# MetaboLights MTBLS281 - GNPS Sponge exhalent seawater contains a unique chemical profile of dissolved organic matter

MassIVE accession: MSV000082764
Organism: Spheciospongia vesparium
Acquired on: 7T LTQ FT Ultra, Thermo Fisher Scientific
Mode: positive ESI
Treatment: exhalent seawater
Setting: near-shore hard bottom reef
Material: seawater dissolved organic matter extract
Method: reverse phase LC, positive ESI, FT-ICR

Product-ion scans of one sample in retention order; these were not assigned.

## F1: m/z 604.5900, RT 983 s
411.2113 139
481.2224 116
508.6671 105
559.2134 410
560.0632 186
561.2315 190
568.1662 757
572.0644 389
586.1040 999
587.2405 645

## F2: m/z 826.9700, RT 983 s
448.0551 303
680.5864 221
755.2238 209
765.3174 204
766.4213 294
783.3441 515
786.5277 462
808.3527 999
809.0296 695
810.5622 434

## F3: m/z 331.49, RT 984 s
271.1093 160
304.1134 414
315.3662 999

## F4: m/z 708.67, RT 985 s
333.2425 167
334.2954 143
377.0404 418
483.2029 163
538.2151 107
621.5902 124
664.3398 226
673.0766 329
690.1769 999
691.2610 352

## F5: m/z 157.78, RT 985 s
72.0295 602
102.0149 999
107.1230 105
117.0782 180
118.0444 110
128.9765 739
129.9871 362
138.0281 182
139.0534 482
142.0465 116

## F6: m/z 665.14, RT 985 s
431.7523 87
496.4840 80
621.0490 185
621.5923 103
628.2865 95
637.0724 117
645.8215 127
646.4349 787
647.2303 999
648.1210 150

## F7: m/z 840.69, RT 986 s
364.0292 400
631.1266 303
642.9514 161
665.0906 236
776.4463 171
796.4808 176
803.9768 238
805.4601 196
822.0004 999
822.7525 863

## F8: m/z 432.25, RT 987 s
304.2774 109
386.1210 151
387.0380 355
388.0397 104
389.0732 285
396.1760 311
404.2991 92
413.1309 149
414.0667 999
415.1621 229

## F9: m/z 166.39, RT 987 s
81.0572 163
95.9187 169
109.9416 402
112.1500 126
119.9084 341
122.0066 271
124.0101 999
138.0555 864
139.0721 183
148.9896 352

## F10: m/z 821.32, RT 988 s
334.2487 141
564.3167 168
583.2798 311
731.0759 248
739.1508 273
739.8754 288
756.9624 197
785.8050 174
802.8876 999
803.7068 310

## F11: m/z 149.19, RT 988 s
80.8797 217
92.9359 101
106.9691 999
108.0306 181
130.9840 302
133.0310 62

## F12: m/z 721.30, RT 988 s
333.0297 424
548.1052 156
613.8544 141
615.3647 110
638.8817 133
684.9815 238
686.0288 101
689.3972 153
703.1157 999
704.1072 200

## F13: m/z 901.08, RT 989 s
272.1756 105
718.0519 119
749.4698 121
819.7482 120
854.1823 293
856.0079 115
864.1254 216
865.4808 107
882.3604 999
883.1473 260

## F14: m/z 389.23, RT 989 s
166.0493 67
179.0168 58
179.9986 98
181.0711 999
193.1172 97
209.1126 814
343.0981 74
345.2561 60
353.3270 72
371.1691 493

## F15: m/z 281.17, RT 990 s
193.1512 68
205.0717 55
217.0833 49
221.1514 90
235.1475 174
237.1865 155
239.0803 76
245.0481 176
253.0476 123
263.0727 999

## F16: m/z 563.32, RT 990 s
249.1263 97
251.1931 83
491.3718 99
501.2657 85
505.2230 87
509.3217 82
527.0747 223
544.1545 111
545.0879 999
545.9266 135

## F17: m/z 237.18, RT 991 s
147.1360 68
163.0429 91
165.0862 169
173.0498 53
177.0990 82
190.9809 112
194.9756 67
201.1053 115
209.0820 47
219.0356 999

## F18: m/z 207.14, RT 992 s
121.0938 65
123.0483 76
137.0103 110
147.1239 173
149.1811 261
161.1059 164
165.0105 754
178.9991 219
189.0478 999
189.9734 91

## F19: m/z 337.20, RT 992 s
207.1257 68
209.1109 85
235.1103 303
263.0525 51
277.0662 43
291.1578 154
301.1018 165
305.1118 110
309.0466 47
319.0952 999

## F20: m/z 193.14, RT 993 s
100.0308 30
118.9927 999
119.9267 816
175.0074 35

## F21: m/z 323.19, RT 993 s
249.0820 48
259.1084 97
263.2326 76
275.2781 37
277.0774 113
279.2571 52
287.1457 180
295.1466 92
305.0230 999
305.8319 42

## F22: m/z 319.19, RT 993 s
241.2299 43
245.0495 42
255.1285 89
259.0098 46
273.0812 206
275.1612 51
277.1794 46
283.2467 135
291.1145 57
301.1252 999

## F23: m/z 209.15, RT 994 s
133.0900 36
135.0041 31
149.1348 126
149.9803 33
163.0359 107
166.9635 77
173.1100 73
181.0768 78
191.0005 999
194.0629 42

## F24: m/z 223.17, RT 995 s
138.9758 41
148.9867 440
163.0675 304
165.0021 49
173.1380 185
177.0140 140
181.1655 60
187.0583 79
195.1620 39
205.0238 999

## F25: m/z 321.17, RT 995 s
243.1180 45
257.1221 75
259.1599 41
261.0638 48
263.0037 70
275.1645 125
277.1179 37
279.2207 39
285.1750 138
303.0765 999

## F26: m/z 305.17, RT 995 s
231.0945 57
241.0959 59
243.1685 41
245.2319 125
247.1672 59
259.1512 173
261.2719 48
269.1415 153
287.0319 999
288.1349 49

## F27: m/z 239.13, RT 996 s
163.1063 63
179.0771 999
193.0939 44
203.0956 63
220.9299 582

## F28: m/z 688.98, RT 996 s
424.9477 82
609.1841 78
624.1937 124
644.3263 137
645.3347 65
652.0099 135
653.1039 199
658.3153 117
670.1953 592
671.1331 999

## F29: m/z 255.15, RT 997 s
179.0693 43
181.1541 66
195.2206 64
209.1783 114
211.1406 66
213.0280 70
219.1133 104
227.0476 116
236.2940 91
237.0877 999

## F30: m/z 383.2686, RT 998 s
192.0634 826
319.1374 71
323.2054 55
336.8600 67
337.3651 73
338.2538 75
339.1625 156
347.0549 230
365.0464 999
366.2000 229

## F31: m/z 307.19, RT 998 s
195.0863 43
232.9384 72
243.1662 49
246.9314 60
249.0493 39
261.0637 130
271.0920 144
279.1810 41
289.1194 999
290.0263 68

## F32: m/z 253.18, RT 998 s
148.9778 48
163.1983 38
175.1674 60
189.1050 39
193.0746 40
207.0696 65
209.1586 49
211.2395 47
217.0331 108
235.1062 999

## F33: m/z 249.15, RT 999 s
177.0027 181
189.1109 141
193.0188 469
199.1353 78
200.0933 999
203.1527 188
205.0442 504
207.0504 75
221.2000 164
231.0783 845

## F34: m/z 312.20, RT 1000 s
238.2428 51
254.1781 50
266.0056 95
266.9451 555
270.0155 56
271.1788 121
280.1476 60
284.1136 110
294.0857 999
295.1214 249

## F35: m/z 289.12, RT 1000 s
227.1380 70
229.2015 71
231.1275 87
243.1145 241
245.1774 100
247.1070 116
253.0583 191
261.0217 113
270.0946 174
271.0288 999

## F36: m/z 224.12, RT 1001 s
151.0522 44
163.0627 999
164.0081 333
172.1126 106
173.0896 40
177.0537 287
178.0234 113
204.9941 484
206.0379 222

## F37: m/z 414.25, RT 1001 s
192.1185 678
223.0755 999
287.9476 72
351.1514 101
368.3111 119
369.2137 149
378.9905 203
396.0019 730
396.9760 290
405.0796 95

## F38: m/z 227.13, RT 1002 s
100.8954 108
123.0956 197
164.9837 296
167.0533 192
181.1217 127
183.1038 121
185.0846 113
191.0050 125
199.0031 167
209.0957 999

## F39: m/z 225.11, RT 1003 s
163.1115 311
164.0621 999
164.9792 822
172.1135 101
173.1298 136
177.0447 75
178.0710 345
179.0157 258
206.0172 648
207.0494 512

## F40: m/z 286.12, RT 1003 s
234.2285 174
240.0978 219
241.1723 175
249.0802 160
250.1754 307
253.9917 139
258.2549 220
267.1548 179
268.0599 999
269.0970 502

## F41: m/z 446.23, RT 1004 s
163.0702 73
163.9573 37
177.1429 32
223.0700 999
223.9899 713
410.1811 36
427.1896 91
428.1018 179
429.0855 54

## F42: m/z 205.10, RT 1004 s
162.9768 627
171.1052 39
172.0657 172
176.9963 999
187.0246 66

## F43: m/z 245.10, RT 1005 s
183.1066 58
185.0249 118
199.1197 185
201.1355 65
203.1651 309
209.0157 95
215.1836 57
217.0285 291
226.1041 95
227.1074 999

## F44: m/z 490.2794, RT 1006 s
250.2558 121
267.2668 156
268.0160 264
444.1043 112
445.3027 234
454.1534 213
455.0537 212
471.1941 325
472.1289 999
473.0149 495

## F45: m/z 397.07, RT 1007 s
164.1192 426
201.1547 139
251.1108 208
252.1355 514
333.1842 67
351.0443 147
353.2579 86
361.0794 204
378.2477 158
379.0691 999

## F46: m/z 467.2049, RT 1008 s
245.0281 872
403.0275 67
407.0938 49
421.1988 106
423.1530 82
431.1318 205
434.2745 49
448.2390 222
449.0991 999
450.0252 61

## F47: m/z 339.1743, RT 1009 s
293.2062 12
303.1293 18
309.1056 40
321.0805 74
323.1332 21
324.1168 385
325.1436 67
339.1710 999

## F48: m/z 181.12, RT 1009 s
94.9118 139
106.9418 173
121.0053 123
123.1337 97
125.0414 55
135.0311 999
139.0091 193
144.9980 180
153.0352 60
163.0676 947

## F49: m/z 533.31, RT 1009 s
265.2132 87
404.9987 65
469.1967 90
487.2256 88
489.1931 69
496.7647 76
497.3023 217
505.1229 68
515.2101 999
516.2292 105

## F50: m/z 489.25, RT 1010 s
205.0685 88
223.1521 130
249.1832 282
267.0013 693
411.2131 60
443.2520 176
453.2217 186
470.1579 91
471.1128 999
472.2123 83

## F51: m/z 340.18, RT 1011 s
296.1866 37
304.1355 32
309.2547 68
310.2390 66
321.2326 40
322.0777 146
323.1388 201
324.1502 999
325.1865 551
326.1621 81

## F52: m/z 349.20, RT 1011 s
251.0800 55
271.1971 39
285.1248 42
289.1750 50
293.1830 58
303.1129 109
313.1501 160
330.1933 50
331.1186 999
332.0989 38

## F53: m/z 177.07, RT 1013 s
143.0068 46
144.0679 102
149.0024 83
159.1490 93
161.9640 999

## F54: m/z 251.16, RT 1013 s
179.0314 57
191.0361 100
193.0997 130
195.0738 88
205.0781 110
207.1998 94
208.9774 55
215.0530 83
222.9183 50
233.0655 999

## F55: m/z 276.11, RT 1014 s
188.0887 75
216.1143 84
230.1672 144
231.2081 69
231.9992 65
243.9336 64
248.0364 103
257.1629 58
258.0943 999
259.0415 83

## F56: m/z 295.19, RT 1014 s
209.0876 58
221.1086 117
235.1272 79
237.0865 52
249.0971 160
251.2011 55
253.0589 35
259.2296 115
277.0872 999
278.0052 34

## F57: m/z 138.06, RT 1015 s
81.9331 65
93.8662 51
95.0025 217
95.9857 999
96.9331 320
107.9561 40
110.1326 463
111.9503 37
120.0141 402
121.0622 153

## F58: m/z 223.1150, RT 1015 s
150.9855 41
162.9855 999
172.0235 106
176.9923 309
205.0717 534

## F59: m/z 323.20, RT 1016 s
215.2128 59
233.1190 103
251.0565 563
259.1187 34
263.1469 42
269.1371 273
277.2157 81
287.0900 412
295.1270 39
305.0515 999

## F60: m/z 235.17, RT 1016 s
161.0550 62
165.0021 55
175.0563 292
179.0645 114
189.0367 169
191.1426 231
193.1534 100
198.9888 69
207.1605 81
217.1008 999

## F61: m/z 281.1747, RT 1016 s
207.0827 40
221.0767 106
235.0673 154
237.0085 54
239.1826 57
245.1190 147
249.0915 264
253.1168 64
263.1089 999
264.0046 34

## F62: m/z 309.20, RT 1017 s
205.1534 39
245.0801 32
249.1454 47
263.0240 140
265.0963 47
273.0648 117
281.1165 70
291.0951 999
292.0018 52

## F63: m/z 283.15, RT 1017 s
205.0235 342
209.1805 45
223.0580 999
227.1227 53
237.1480 125
241.0853 46
247.0508 149
255.1518 92
265.1190 948
283.1528 83

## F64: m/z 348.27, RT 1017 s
202.1920 65
286.0889 72
302.0200 160
303.0943 128
306.1150 55
312.1401 199
313.1718 77
320.1613 127
330.1073 999
330.9773 385

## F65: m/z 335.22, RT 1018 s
271.2717 39
273.1999 65
275.1351 54
277.1519 36
289.1027 156
291.0329 50
299.0952 178
307.1259 79
317.1224 999
318.0568 42

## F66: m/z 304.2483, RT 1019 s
246.1879 52
258.2475 109
259.1053 59
261.0984 64
268.0789 114
276.1546 66
286.0781 999
287.0662 614
289.0246 59
290.1527 53

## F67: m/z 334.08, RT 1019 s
271.1281 115
287.0071 315
288.0831 350
289.0812 151
297.1479 529
298.0963 227
306.0983 126
315.1428 999
316.2108 777
317.2142 171

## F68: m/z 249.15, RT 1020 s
172.9526 177
177.0138 240
189.1833 110
191.1320 113
193.0557 406
200.1178 288
203.1235 194
205.0865 754
221.0232 110
231.0745 999

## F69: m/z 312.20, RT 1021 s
224.0744 83
266.0388 143
266.9244 280
270.2005 115
276.1187 79
276.9492 105
284.0952 85
294.1119 999
294.7749 393
295.2988 90

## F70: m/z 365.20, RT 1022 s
247.0875 182
265.0518 84
279.2018 42
301.0496 46
305.1526 45
311.1316 42
319.0908 95
329.0841 186
346.9901 999
348.1844 39

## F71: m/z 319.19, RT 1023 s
157.0036 55
217.2563 66
245.1826 57
255.2093 83
259.1752 86
273.1699 152
275.2790 52
283.1895 175
291.1013 54
301.0867 999

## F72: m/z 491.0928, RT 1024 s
363.2677 63
403.2570 39
409.0924 47
427.2259 60
428.0671 54
444.9751 76
454.2240 42
455.2694 145
472.2216 240
473.0879 999

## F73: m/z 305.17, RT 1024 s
202.9572 45
245.1369 76
247.2148 59
259.1388 145
263.0648 74
269.1298 157
277.1457 67
286.2031 42
287.0493 999
288.1541 71

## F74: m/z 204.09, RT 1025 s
125.9141 601
137.9711 139
144.0909 32
161.9821 144
167.9563 421
176.1325 75
186.0412 999

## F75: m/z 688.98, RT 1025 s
543.3371 195
561.2952 112
626.0699 124
634.4010 157
644.2200 211
645.1501 165
652.1044 143
653.2788 182
670.2259 774
671.2219 999

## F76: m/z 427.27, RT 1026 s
269.0681 65
353.3487 220
363.1482 66
371.2054 52
381.1738 151
382.1931 82
383.0648 104
391.1744 239
409.1328 999
410.0630 117

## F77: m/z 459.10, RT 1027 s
249.0739 187
277.0731 126
295.1993 295
296.0410 123
313.1409 140
413.0774 150
414.0864 93
423.0854 413
440.2968 421
441.0983 999

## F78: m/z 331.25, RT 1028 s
249.1824 48
267.2523 67
271.2547 51
273.2463 33
277.1159 49
285.2112 176
287.0659 45
295.1892 388
303.2377 47
313.1285 999

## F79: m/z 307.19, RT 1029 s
201.1595 33
245.0083 35
247.0313 57
249.1071 34
261.1565 142
270.9692 143
288.3034 32
289.1177 999

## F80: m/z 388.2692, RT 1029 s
296.2356 113
313.9851 105
324.9712 408
342.1721 212
342.9829 261
346.2079 139
351.9692 165
370.2371 999
371.1310 284
379.2224 65

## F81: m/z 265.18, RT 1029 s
187.1244 60
205.1296 576
207.1711 34
209.1724 42
219.2077 161
221.1398 39
223.1114 58
229.0603 99
237.1017 50
247.1001 999

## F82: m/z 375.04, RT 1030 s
247.0730 999
329.1232 60
339.1830 59
356.2016 106
357.1355 298

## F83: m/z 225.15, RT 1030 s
165.0141 257
169.0079 97
179.0232 115
183.0586 51
189.0321 87
193.0785 131
197.1144 83
206.1285 125
207.1270 999
208.0508 54

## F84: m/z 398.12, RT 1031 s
138.9859 348
252.2286 82
252.9600 151
271.2069 90
352.1339 85
353.0744 204
362.6923 126
379.2696 150
380.0335 999
380.9533 209

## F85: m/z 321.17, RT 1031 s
193.1133 36
243.0817 59
257.1281 49
261.0197 65
275.1111 153
277.1304 50
285.1225 145
293.0157 56
303.0863 999
304.0608 38

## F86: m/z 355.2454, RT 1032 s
227.0274 47
273.1136 57
295.1388 131
299.1204 44
309.1345 128
311.2696 61
319.1647 157
327.1903 72
337.0883 999
338.0791 77

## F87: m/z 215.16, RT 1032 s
159.0522 64
169.1614 40
173.0244 69
179.1050 66
187.0233 106
197.0713 999
198.1244 33

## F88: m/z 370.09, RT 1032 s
138.9692 599
255.0834 91
277.1428 108
288.2769 153
324.1411 100
325.0699 259
333.0746 128
351.1188 788
352.2413 999
353.0103 221

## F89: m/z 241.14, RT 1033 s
120.9893 187
135.0179 220
163.0718 103
181.0743 295
195.1472 127
199.0691 87
205.1541 490
209.1533 56
213.0470 86
223.0164 999

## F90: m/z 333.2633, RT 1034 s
233.1811 39
251.1976 53
269.1260 622
279.1487 56
297.1637 678
315.1448 999

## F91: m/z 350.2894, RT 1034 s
268.1227 75
290.0783 63
304.1072 86
305.1207 121
306.2404 67
314.2298 212
315.2188 71
318.1606 64
332.1000 999
333.1060 493

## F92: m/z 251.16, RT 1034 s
94.9315 67
108.9602 84
123.0491 61
135.0713 63
189.0597 57
191.1944 88
193.1563 257
205.1696 117
215.1681 333
233.1085 999

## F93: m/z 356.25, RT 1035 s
269.2123 76
293.1173 112
310.2281 135
311.1302 298
312.0430 112
321.3022 77
327.9509 107
329.2070 72
338.1425 999
338.9556 360

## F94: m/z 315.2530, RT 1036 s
251.0935 143
269.1339 999
297.1479 677

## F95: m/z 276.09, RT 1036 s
164.0538 113
200.2237 102
229.0913 134
230.1642 198
232.1873 149
234.2400 336
248.1526 389
257.0519 315
258.1797 999
260.1011 85

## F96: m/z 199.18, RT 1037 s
74.0325 112
98.1369 97
143.1128 186
153.0184 274
156.9993 266
157.9155 87
163.1560 150
171.0347 251
181.0261 999
182.1166 83

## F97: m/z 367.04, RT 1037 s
303.1319 68
305.0741 159
321.0867 289
322.0742 140
323.1226 124
331.1201 164
332.2469 60
339.1580 227
348.1668 280
349.1064 999

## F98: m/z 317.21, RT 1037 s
149.0012 106
175.0668 166
211.1388 59
243.2070 66
253.2331 138
257.1093 61
261.0317 91
271.0911 999
280.9849 65
299.0861 691

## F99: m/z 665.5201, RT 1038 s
489.3835 80
603.3012 197
604.4547 109
619.3160 102
621.2895 155
629.2507 278
646.9981 999
647.5188 138
648.1750 449
653.3233 95

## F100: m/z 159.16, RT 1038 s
56.9881 34
102.0405 999
103.0656 31
116.0417 61
